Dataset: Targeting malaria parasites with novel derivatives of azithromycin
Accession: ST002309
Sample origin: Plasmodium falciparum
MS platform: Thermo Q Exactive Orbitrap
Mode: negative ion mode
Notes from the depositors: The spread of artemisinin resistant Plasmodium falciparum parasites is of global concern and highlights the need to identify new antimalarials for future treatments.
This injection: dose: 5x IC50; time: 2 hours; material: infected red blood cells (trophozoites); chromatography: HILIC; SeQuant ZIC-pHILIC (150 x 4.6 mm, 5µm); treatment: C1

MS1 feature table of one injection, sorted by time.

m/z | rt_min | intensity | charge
178.884 | 16.16 | 6.4e4 | -
926.687 | 16.16 | 6.2e4 | -
949.698 | 16.16 | 4.8e4 | -
97.974 | 16.16 | 4.0e4 | -
643.788 | 16.18 | 1.5e5 | 1
752.754 | 16.18 | 7.8e4 | -
975.671 | 16.18 | 5.4e4 | -
945.666 | 16.18 | 4.8e4 | -
978.676 | 16.18 | 4.4e4 | -
96.985 | 16.18 | 4.1e4 | -
896.677 | 16.19 | 1.2e5 | -
779.722 | 16.19 | 1.0e5 | -
170.997 | 16.19 | 8.8e4 | -
1043.637 | 16.19 | 6.7e4 | -
673.755 | 16.19 | 5.8e4 | 1
712.756 | 16.19 | 5.6e4 | -
136.924 | 16.19 | 4.7e4 | -
1062.617 | 16.19 | 4.4e4 | -
312.870 | 16.19 | 3.2e4 | -
898.680 | 16.19 | 3.2e4 | -
782.721 | 16.21 | 1.0e5 | -
654.779 | 16.21 | 1.0e5 | -
613.778 | 16.21 | 9.9e4 | 1
703.766 | 16.21 | 8.7e4 | -
702.722 | 16.21 | 7.9e4 | -
934.634 | 16.21 | 6.2e4 | -
877.698 | 16.21 | 5.0e4 | -
938.671 | 16.21 | 4.7e4 | -
847.687 | 16.21 | 4.5e4 | -
655.768 | 16.21 | 3.4e4 | -
350.825 | 16.21 | 3.3e4 | -
483.010 | 16.21 | 3.2e4 | -
730.736 | 16.23 | 9.3e4 | -
219.062 | 16.23 | 9.1e4 | -
681.747 | 16.23 | 8.6e4 | -
468.811 | 16.23 | 7.9e4 | -
397.131 | 16.23 | 6.8e4 | -
1013.628 | 16.23 | 4.3e4 | 1
154.934 | 16.23 | 3.7e4 | -
768.690 | 16.23 | 3.6e4 | -
508.769 | 16.23 | 3.2e4 | -
742.716 | 16.23 | 3.0e4 | -
632.757 | 16.24 | 7.9e4 | -
259.141 | 16.24 | 4.6e4 | -
964.639 | 16.24 | 4.2e4 | -
651.736 | 16.26 | 7.7e4 | 1
583.767 | 16.26 | 6.9e4 | 1
820.677 | 16.26 | 6.6e4 | -
178.916 | 16.26 | 5.4e4 | -
643.745 | 16.26 | 4.1e4 | 1
526.792 | 16.26 | 3.5e4 | -
692.732 | 16.26 | 3.4e4 | -
719.702 | 16.26 | 3.4e4 | -
836.655 | 16.28 | 1.3e5 | -
604.744 | 16.28 | 8.1e4 | 1
370.834 | 16.28 | 7.5e4 | -
553.757 | 16.28 | 7.3e4 | 1
749.713 | 16.28 | 5.2e4 | 1
575.780 | 16.28 | 4.7e4 | -
534.778 | 16.28 | 4.6e4 | -
594.758 | 16.28 | 4.6e4 | -
838.655 | 16.28 | 3.6e4 | -
790.710 | 16.28 | 3.1e4 | -
738.679 | 16.29 | 2.0e5 | -
722.701 | 16.29 | 1.0e5 | -
149.009 | 16.29 | 7.0e4 | -
740.678 | 16.29 | 6.4e4 | -
874.612 | 16.29 | 5.9e4 | -
621.724 | 16.29 | 4.8e4 | 1
485.790 | 16.29 | 4.8e4 | -
387.010 | 16.29 | 4.4e4 | -
613.735 | 16.29 | 4.3e4 | -
670.714 | 16.29 | 4.2e4 | -
101.024 | 16.29 | 4.1e4 | -
701.723 | 16.29 | 3.8e4 | -
624.770 | 16.29 | 3.7e4 | 1
436.801 | 16.29 | 3.7e4 | -
858.639 | 16.29 | 3.3e4 | -
586.771 | 16.31 | 1.2e5 | -
488.795 | 16.31 | 1.2e5 | -
506.769 | 16.31 | 6.5e4 | 1
496.782 | 16.31 | 5.9e4 | 1
545.770 | 16.31 | 5.5e4 | 1
408.791 | 16.31 | 4.4e4 | -
573.735 | 16.31 | 4.1e4 | -
592.712 | 16.31 | 3.8e4 | -
524.746 | 16.31 | 3.4e4 | -
595.758 | 16.31 | 3.2e4 | -
776.635 | 16.33 | 1.4e5 | -
624.727 | 16.33 | 1.3e5 | -
103.004 | 16.33 | 1.1e5 | -
642.701 | 16.33 | 8.3e4 | -
760.659 | 16.33 | 7.4e4 | -
564.747 | 16.33 | 4.8e4 | 1
778.635 | 16.33 | 4.6e4 | -
455.779 | 16.33 | 3.9e4 | -
583.725 | 16.33 | 3.3e4 | -
477.803 | 16.33 | 3.2e4 | -
388.781 | 16.34 | 4.3e4 | -
678.658 | 16.36 | 1.5e5 | 1
390.818 | 16.36 | 9.5e4 | -
239.017 | 16.36 | 6.8e4 | -
515.759 | 16.36 | 5.2e4 | 1
534.737 | 16.36 | 4.9e4 | -
330.108 | 16.36 | 3.7e4 | -
626.726 | 16.36 | 3.5e4 | -
447.793 | 16.36 | 3.1e4 | -
444.747 | 16.37 | 1.7e5 | -
526.751 | 16.37 | 1.2e5 | -
236.874 | 16.37 | 1.1e5 | -
260.125 | 16.37 | 1.1e5 | -
254.846 | 16.37 | 7.5e4 | -
700.636 | 16.37 | 7.2e4 | -
572.735 | 16.37 | 5.6e4 | -
523.746 | 16.37 | 5.6e4 | -
360.142 | 16.37 | 5.4e4 | -
814.590 | 16.37 | 5.3e4 | -
591.713 | 16.37 | 4.8e4 | -
702.636 | 16.37 | 3.2e4 | -
561.702 | 16.37 | 3.2e4 | -
232.131 | 16.39 | 2.3e5 | 1
270.860 | 16.39 | 1.2e5 | -
428.774 | 16.39 | 9.2e4 | -
662.681 | 16.39 | 8.6e4 | -
216.136 | 16.39 | 8.4e4 | -
323.138 | 16.39 | 3.9e4 | -
505.768 | 16.39 | 3.8e4 | -
553.715 | 16.39 | 3.8e4 | -
664.681 | 16.39 | 3.7e4 | -
485.749 | 16.39 | 3.5e4 | -
542.724 | 16.41 | 2.0e5 | 1
580.680 | 16.41 | 1.6e5 | -
310.813 | 16.41 | 9.4e4 | -
500.237 | 16.41 | 8.0e4 | 1
582.677 | 16.41 | 6.1e4 | -
740.587 | 16.41 | 4.0e4 | -
564.707 | 16.42 | 1.0e5 | -
798.618 | 16.42 | 4.2e4 | -
493.735 | 16.42 | 3.8e4 | -
234.882 | 16.44 | 1.6e5 | -
542.682 | 16.44 | 3.8e4 | -
119.050 | 16.44 | 3.2e4 | -
132.030 | 16.46 | 4.3e4 | -
463.724 | 16.46 | 3.6e4 | -
716.614 | 16.47 | 1.1e5 | -
602.662 | 16.47 | 9.2e4 | -
754.569 | 16.47 | 8.0e4 | -
738.593 | 16.47 | 7.3e4 | -
718.612 | 16.47 | 5.9e4 | -
618.635 | 16.49 | 1.1e5 | -
482.703 | 16.49 | 1.0e5 | -
538.669 | 16.49 | 3.7e4 | -
512.711 | 16.49 | 3.4e4 | -
794.518 | 16.49 | 3.2e4 | -
192.890 | 16.51 | 9.4e4 | -
640.615 | 16.51 | 5.3e4 | -
756.564 | 16.51 | 5.0e4 | -
776.550 | 16.51 | 4.7e4 | -
792.524 | 16.51 | 4.7e4 | -
484.702 | 16.51 | 4.4e4 | -
466.726 | 16.52 | 7.0e4 | -
658.588 | 16.52 | 4.2e4 | -
830.481 | 16.52 | 3.1e4 | -
522.695 | 16.54 | 4.8e4 | -
474.755 | 16.54 | 4.5e4 | -
524.699 | 16.54 | 3.5e4 | -
120.046 | 16.54 | 3.5e4 | -
410.771 | 16.56 | 4.0e4 | -
154.037 | 16.56 | 3.7e4 | -
746.587 | 16.56 | 3.2e4 | -
366.779 | 16.56 | 3.1e4 | -
115.004 | 16.57 | 2.1e5 | -
224.166 | 16.57 | 1.1e5 | -
508.726 | 16.57 | 8.8e4 | -
203.068 | 16.57 | 7.3e4 | -
656.591 | 16.59 | 6.9e4 | -
544.703 | 16.59 | 5.7e4 | -
448.724 | 16.59 | 4.3e4 | -
778.542 | 16.59 | 3.6e4 | -
856.510 | 16.59 | 3.2e4 | -
161.953 | 16.61 | 8.3e4 | -
364.782 | 16.61 | 7.8e4 | -
620.615 | 16.61 | 6.7e4 | -
348.807 | 16.61 | 6.2e4 | -
408.770 | 16.62 | 1.6e5 | -
374.794 | 16.62 | 8.1e4 | -
566.683 | 16.62 | 4.0e4 | -
820.530 | 16.62 | 3.8e4 | -
630.666 | 16.62 | 3.8e4 | -
319.044 | 16.62 | 3.5e4 | -
95.986 | 16.64 | 2.3e5 | -
260.906 | 16.64 | 1.8e5 | -
139.976 | 16.64 | 1.7e5 | -
584.642 | 16.64 | 5.9e4 | -
200.904 | 16.64 | 5.4e4 | -
227.167 | 16.64 | 3.8e4 | -
274.141 | 16.64 | 3.8e4 | -
842.520 | 16.64 | 3.2e4 | -
288.157 | 16.65 | 7.1e4 | -
261.138 | 16.65 | 4.8e4 | -
804.555 | 16.65 | 3.1e4 | -
446.723 | 16.67 | 9.0e4 | -
128.036 | 16.67 | 4.2e4 | -
172.559 | 16.69 | 3.1e4 | -
169.099 | 16.70 | 4.5e4 | -
604.641 | 16.70 | 4.2e4 | -
668.623 | 16.72 | 3.7e4 | -
330.802 | 16.72 | 3.3e4 | -
666.640 | 16.72 | 3.0e4 | -
116.973 | 16.74 | 4.4e4 | -
492.754 | 16.74 | 3.6e4 | -
116.944 | 16.74 | 3.6e4 | -
300.860 | 16.74 | 3.2e4 | -
502.692 | 16.75 | 4.2e4 | -
608.684 | 16.75 | 3.7e4 | -
116.946 | 16.75 | 3.5e4 | -
160.927 | 16.75 | 3.0e4 | -
172.926 | 16.77 | 7.8e4 | -
646.640 | 16.77 | 4.6e4 | -
162.954 | 16.77 | 4.5e4 | -
784.555 | 16.77 | 3.6e4 | -
504.689 | 16.77 | 3.3e4 | -
782.572 | 16.77 | 3.3e4 | -
117.963 | 16.79 | 5.2e4 | -
622.613 | 16.79 | 3.5e4 | -
118.964 | 16.79 | 3.2e4 | -
262.904 | 16.79 | 3.1e4 | -
274.836 | 16.80 | 1.4e5 | -
546.680 | 16.80 | 9.4e4 | -
582.656 | 16.80 | 7.6e4 | -
510.702 | 16.80 | 7.1e4 | -
568.662 | 16.80 | 5.6e4 | -
584.636 | 16.80 | 5.4e4 | -
498.775 | 16.80 | 3.1e4 | -
534.684 | 16.80 | 3.0e4 | -
328.805 | 16.82 | 1.2e5 | -
548.663 | 16.82 | 4.8e4 | -
434.795 | 16.82 | 3.7e4 | -
710.621 | 16.82 | 3.7e4 | -
134.970 | 16.82 | 3.5e4 | -
768.581 | 16.82 | 3.2e4 | -
512.706 | 16.82 | 3.2e4 | -
374.772 | 16.84 | 7.0e4 | -
536.730 | 16.84 | 5.0e4 | -
610.660 | 16.84 | 3.6e4 | -
532.684 | 16.85 | 6.0e4 | -
486.719 | 16.85 | 4.4e4 | -
746.597 | 16.85 | 3.3e4 | -
156.914 | 16.87 | 6.1e4 | -
494.729 | 16.87 | 5.7e4 | -
474.750 | 16.87 | 3.8e4 | -
489.305 | 16.89 | 1.2e5 | -
398.818 | 16.89 | 9.5e4 | -
572.707 | 16.89 | 7.4e4 | -
412.747 | 16.89 | 4.3e4 | -
116.944 | 16.89 | 4.1e4 | -
116.974 | 16.89 | 3.2e4 | -
336.819 | 16.90 | 2.2e5 | -
472.750 | 16.90 | 1.3e5 | -
410.747 | 16.90 | 1.0e5 | -
189.052 | 16.90 | 4.4e4 | -
362.051 | 16.90 | 3.9e4 | -
216.916 | 16.92 | 1.8e5 | -
338.817 | 16.92 | 7.4e4 | -
530.707 | 16.92 | 5.5e4 | -
672.664 | 16.92 | 4.5e4 | -
238.860 | 16.94 | 1.7e5 | -
298.862 | 16.94 | 1.2e5 | -
227.202 | 16.94 | 3.4e4 | -
294.825 | 16.94 | 3.4e4 | -
436.774 | 16.95 | 1.2e5 | -
292.827 | 16.95 | 1.0e5 | -
636.686 | 16.97 | 3.1e4 | -
438.773 | 16.99 | 4.8e4 | -
594.689 | 17.00 | 3.9e4 | -
742.070 | 17.02 | 3.9e4 | 1
357.000 | 17.04 | 3.4e4 | -
488.310 | 17.05 | 9.1e4 | -
116.944 | 17.07 | 3.4e4 | -
160.926 | 17.07 | 3.1e4 | -
161.046 | 17.08 | 5.0e4 | -
116.946 | 17.08 | 3.8e4 | -
490.307 | 17.12 | 3.4e4 | -
394.955 | 17.12 | 3.0e4 | -
741.504 | 17.14 | 5.3e4 | -
458.750 | 17.14 | 3.5e4 | -
420.801 | 17.15 | 7.6e4 | -
512.707 | 17.15 | 3.3e4 | -
620.616 | 17.15 | 3.1e4 | -
456.777 | 17.17 | 6.3e4 | -
632.645 | 17.17 | 3.5e4 | -
372.142 | 17.20 | 1.2e5 | 1
394.775 | 17.20 | 9.4e4 | -
276.854 | 17.22 | 1.3e5 | -
320.845 | 17.22 | 9.5e4 | -
430.751 | 17.22 | 6.5e4 | -
556.733 | 17.22 | 3.6e4 | -
520.756 | 17.22 | 3.6e4 | -
356.821 | 17.23 | 1.1e5 | -
312.832 | 17.23 | 1.1e5 | -
358.800 | 17.23 | 8.0e4 | -
450.743 | 17.23 | 4.0e4 | -
132.030 | 17.33 | 1.8e5 | -
212.992 | 17.35 | 3.6e4 | -
241.012 | 17.39 | 1.2e5 | -
338.067 | 17.39 | 5.5e4 | -
258.862 | 17.39 | 5.4e4 | -
516.711 | 17.44 | 4.0e4 | -
222.885 | 17.45 | 5.9e4 | -
382.844 | 17.47 | 3.1e4 | -
90.971 | 17.49 | 1.2e5 | -
679.504 | 17.50 | 4.0e4 | -
552.690 | 17.50 | 4.0e4 | -
282.888 | 17.52 | 3.7e4 | -
611.146 | 17.54 | 7.8e4 | 1
392.798 | 17.54 | 5.8e4 | -
342.826 | 17.54 | 5.1e4 | -
326.817 | 17.59 | 4.6e4 | -
328.796 | 17.59 | 3.6e4 | -
292.842 | 17.60 | 1.6e5 | -
378.800 | 17.60 | 7.1e4 | -
290.839 | 17.62 | 7.5e4 | -
478.753 | 17.65 | 4.3e4 | -
552.683 | 17.65 | 3.3e4 | -
586.682 | 17.65 | 3.3e4 | -
332.833 | 17.67 | 4.9e4 | -
181.072 | 17.69 | 3.4e4 | -
500.737 | 17.69 | 3.3e4 | -
275.089 | 17.70 | 7.3e4 | -
182.932 | 17.70 | 7.3e4 | -
526.747 | 17.70 | 4.2e4 | -
434.771 | 17.70 | 3.0e4 | -
138.942 | 17.72 | 1.7e5 | -
156.952 | 17.72 | 7.0e4 | -
146.046 | 17.72 | 3.1e4 | -
376.801 | 17.72 | 3.1e4 | -
172.917 | 17.75 | 2.2e5 | -
96.960 | 17.75 | 1.0e5 | -
260.881 | 17.75 | 8.2e4 | -
296.858 | 17.75 | 7.2e4 | -
261.073 | 17.75 | 6.8e4 | -
90.971 | 17.77 | 1.5e5 | -
200.942 | 17.77 | 1.1e5 | -
254.886 | 17.77 | 4.7e4 | -
548.725 | 17.77 | 4.1e4 | -
533.254 | 17.77 | 3.7e4 | -
352.861 | 17.79 | 7.3e4 | -
414.776 | 17.79 | 5.7e4 | -
208.894 | 17.82 | 1.5e5 | -
340.847 | 17.82 | 4.2e4 | -
312.821 | 17.82 | 4.1e4 | -
225.170 | 17.82 | 3.4e4 | -
326.852 | 17.82 | 3.3e4 | -
362.828 | 17.84 | 4.5e4 | -
531.256 | 17.87 | 3.7e4 | -
348.799 | 17.91 | 3.3e4 | -
236.874 | 17.92 | 1.4e5 | -
229.047 | 17.92 | 4.4e4 | -
414.770 | 17.92 | 4.1e4 | -
247.058 | 17.94 | 2.2e5 | 1
184.986 | 17.94 | 4.2e4 | -
398.798 | 17.94 | 4.1e4 | -
570.705 | 17.94 | 3.2e4 | -
244.906 | 17.96 | 5.8e4 | -
240.891 | 17.99 | 1.7e5 | -
270.849 | 17.99 | 6.6e4 | -
310.843 | 17.99 | 6.5e4 | -
434.774 | 17.99 | 3.6e4 | -
316.859 | 17.99 | 3.1e4 | -
204.914 | 18.01 | 2.1e5 | -
412.795 | 18.01 | 4.7e4 | -
332.824 | 18.01 | 4.7e4 | -
488.789 | 18.01 | 4.5e4 | -
362.822 | 18.01 | 4.5e4 | -
374.843 | 18.01 | 4.4e4 | -
276.867 | 18.02 | 1.1e5 | -
274.866 | 18.02 | 1.0e5 | -
314.907 | 18.02 | 7.2e4 | -
390.811 | 18.02 | 4.7e4 | -
280.884 | 18.04 | 5.9e4 | -
308.059 | 18.04 | 4.5e4 | -
165.039 | 18.04 | 3.5e4 | -
258.893 | 18.06 | 7.8e4 | -
88.988 | 18.07 | 4.8e4 | -
292.925 | 18.07 | 3.9e4 | -
294.869 | 18.09 | 5.1e4 | -
198.918 | 18.11 | 5.2e4 | -
510.771 | 18.11 | 4.3e4 | -
532.753 | 18.11 | 3.6e4 | -
336.888 | 18.12 | 5.5e4 | -
220.900 | 18.12 | 4.6e4 | -
136.962 | 18.14 | 1.2e5 | -
118.952 | 18.14 | 9.6e4 | -
180.952 | 18.16 | 1.0e5 | -
174.947 | 18.16 | 9.6e4 | -
238.911 | 18.16 | 8.7e4 | -
330.871 | 18.16 | 3.2e4 | -
224.916 | 18.17 | 9.4e4 | -
296.846 | 18.17 | 4.7e4 | -
472.815 | 18.17 | 4.4e4 | -
